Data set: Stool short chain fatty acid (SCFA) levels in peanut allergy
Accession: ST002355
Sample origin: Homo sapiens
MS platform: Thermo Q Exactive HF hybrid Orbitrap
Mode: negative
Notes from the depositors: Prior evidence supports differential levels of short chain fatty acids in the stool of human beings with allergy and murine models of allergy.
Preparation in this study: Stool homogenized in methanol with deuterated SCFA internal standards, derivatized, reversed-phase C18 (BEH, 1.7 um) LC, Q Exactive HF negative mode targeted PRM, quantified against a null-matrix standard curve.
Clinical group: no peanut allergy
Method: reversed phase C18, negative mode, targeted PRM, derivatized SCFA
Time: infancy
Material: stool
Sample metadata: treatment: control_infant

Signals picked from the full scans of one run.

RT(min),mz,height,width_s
7.91,387.056,9.7e3,3
7.91,313.098,5.5e3,3
7.92,465.606,4.2e3,2
7.93,293.089,2.5e4,3
7.93,247.084,2.7e4,3
7.93,361.077,2.5e4,3
7.93,223.095,9.8e3,9
7.93,235.991,9.3e3,6
7.93,310.080,4.8e3,3
7.93,198.966,4.0e3,8
7.94,174.997,6.9e3,6
7.94,257.909,6.2e3,30
7.94,209.919,5.5e3,34
7.94,323.901,5.1e3,42
7.94,168.029,4.4e3,26
7.95,219.923,8.2e3,3
7.95,202.116,7.9e3,10
7.95,157.872,6.8e3,5
7.95,345.864,4.6e3,22
7.95,173.996,1.6e4,3
7.95,181.016,5.5e3,6
7.95,221.921,5.4e3,3
7.95,344.162,4.4e3,9
7.95,242.034,4.1e3,3
7.96,398.147,5.5e3,3
7.96,393.850,4.1e3,15
7.96,338.009,3.9e3,1
7.96,223.091,1.1e4,3
7.96,206.007,9.4e3,4
7.97,469.281,1.2e4,2
7.97,184.024,1.0e4,4
7.97,322.068,9.7e3,3
7.97,436.061,5.8e3,2
7.97,175.993,5.4e3,3
7.97,267.909,1.0e4,66
7.97,196.921,9.8e3,66
7.97,368.074,8.9e3,3
7.97,328.948,4.8e3,3
7.98,433.837,4.2e3,40
7.98,242.875,4.1e3,7
